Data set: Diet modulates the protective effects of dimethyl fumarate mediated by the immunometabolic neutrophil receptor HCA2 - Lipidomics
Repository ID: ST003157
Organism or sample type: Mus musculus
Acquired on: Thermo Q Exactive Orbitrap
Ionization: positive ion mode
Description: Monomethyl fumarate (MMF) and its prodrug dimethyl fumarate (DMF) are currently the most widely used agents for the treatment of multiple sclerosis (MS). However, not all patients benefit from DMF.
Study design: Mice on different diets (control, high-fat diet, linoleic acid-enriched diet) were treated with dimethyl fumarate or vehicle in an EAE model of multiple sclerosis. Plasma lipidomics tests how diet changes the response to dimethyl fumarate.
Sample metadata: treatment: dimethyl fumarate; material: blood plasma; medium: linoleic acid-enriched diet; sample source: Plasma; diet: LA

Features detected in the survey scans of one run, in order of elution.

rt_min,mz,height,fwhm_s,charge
2.94,928.580,1.0e7,18,3
2.94,592.333,1.0e7,12,1
2.94,869.879,9.5e6,27,3
2.94,972.605,7.3e6,12,-
2.94,943.256,7.1e6,24,3
2.94,811.511,6.3e6,36,-
2.94,840.528,6.3e6,36,3
2.94,972.940,6.1e6,15,1
2.94,935.596,5.7e6,12,2
2.94,584.307,5.4e6,12,-
2.94,915.583,5.3e6,24,-
2.94,870.882,5.2e6,24,3
2.94,534.292,5.1e6,18,-
2.94,973.274,5.0e6,17,1
2.94,712.200,4.0e6,17,2
2.94,944.932,4.0e6,21,-
2.94,745.220,3.9e6,32,2
2.94,767.233,3.8e6,27,1
2.94,755.975,3.8e6,15,2
2.94,701.194,3.8e6,17,2
2.94,857.217,3.6e6,27,-
2.94,915.917,3.5e6,15,-
2.94,644.417,3.5e6,9,3
2.94,722.956,3.3e6,27,2
2.94,766.982,3.2e6,20,-
2.94,733.962,3.0e6,27,2
2.94,701.445,2.9e6,29,-
2.94,826.856,2.8e6,31,3
2.94,945.268,2.7e6,17,-
2.94,1016.966,2.6e6,23,3
2.94,987.282,2.6e6,17,3
2.94,690.439,2.6e6,27,-
2.94,777.987,2.5e6,17,-
2.94,629.742,2.4e6,20,3
2.94,679.181,2.3e6,17,-
2.94,872.226,2.1e6,19,-
2.94,945.603,2.1e6,21,-
2.94,690.188,2.1e6,17,-
2.94,1077.676,1.8e6,14,-
2.94,1318.314,1.3e6,15,-
2.94,811.007,1.2e6,12,-
2.94,848.778,9.6e5,14,-
2.99,899.229,8.8e6,21,3
2.99,913.905,8.8e6,27,3
2.99,855.203,8.6e6,38,3
2.99,767.485,7.6e6,24,-
2.99,913.584,7.5e6,15,2
2.99,884.554,7.3e6,30,3
2.99,891.570,6.7e6,19,2
2.99,869.558,6.5e6,22,2
2.99,459.245,6.4e6,25,-
2.99,847.544,6.3e6,15,2
2.99,825.852,6.2e6,25,3
2.99,957.931,6.0e6,21,3
2.99,825.532,4.5e6,18,2
2.99,712.451,3.8e6,17,-
2.99,893.890,3.2e6,9,-
2.99,959.271,3.1e6,15,-
2.99,916.251,2.3e6,15,-
2.99,659.093,2.3e6,15,3
2.99,778.993,2.2e6,12,-
2.99,812.855,2.1e6,27,-
2.99,835.520,1.9e6,12,-
3.04,426.355,1.1e7,12,-
3.04,1537.002,4.5e6,15,-
3.04,871.890,4.3e6,15,-
3.04,820.512,2.9e6,26,-
3.04,1296.304,2.8e6,15,-
3.04,803.517,2.6e6,28,-
3.04,864.205,1.7e6,18,-
3.09,1029.625,4.9e6,12,1
3.09,700.944,2.9e6,15,-
3.14,841.533,5.8e6,22,3
3.14,856.545,4.7e6,39,-
3.14,856.880,3.3e6,31,-
3.14,1230.265,2.8e6,19,-
3.14,767.151,2.3e6,36,-
3.20,572.368,1.1e7,14,1
3.20,1561.007,9.1e6,16,1
3.20,454.290,7.9e6,19,-
3.20,782.160,4.9e6,25,-
3.20,796.837,3.7e6,44,3
3.20,1164.226,1.9e6,30,-
3.25,528.389,8.5e6,16,-
3.25,811.177,4.3e6,34,1
3.25,811.846,4.2e6,31,-
3.25,1049.735,3.0e6,10,-
3.25,752.477,2.3e6,39,-
3.25,820.180,2.1e6,34,-
3.31,522.311,1.1e7,22,-
3.31,1326.854,9.9e6,9,-
3.31,1072.723,5.0e6,15,1
3.31,792.177,2.3e6,15,-
3.36,480.305,8.0e6,11,-
3.36,1024.657,6.4e6,17,2
3.36,762.492,6.3e6,8,-
3.36,487.349,6.1e6,8,-
3.36,747.816,5.5e6,15,3
3.36,1081.652,4.0e6,15,-
3.36,1069.184,3.5e6,15,1
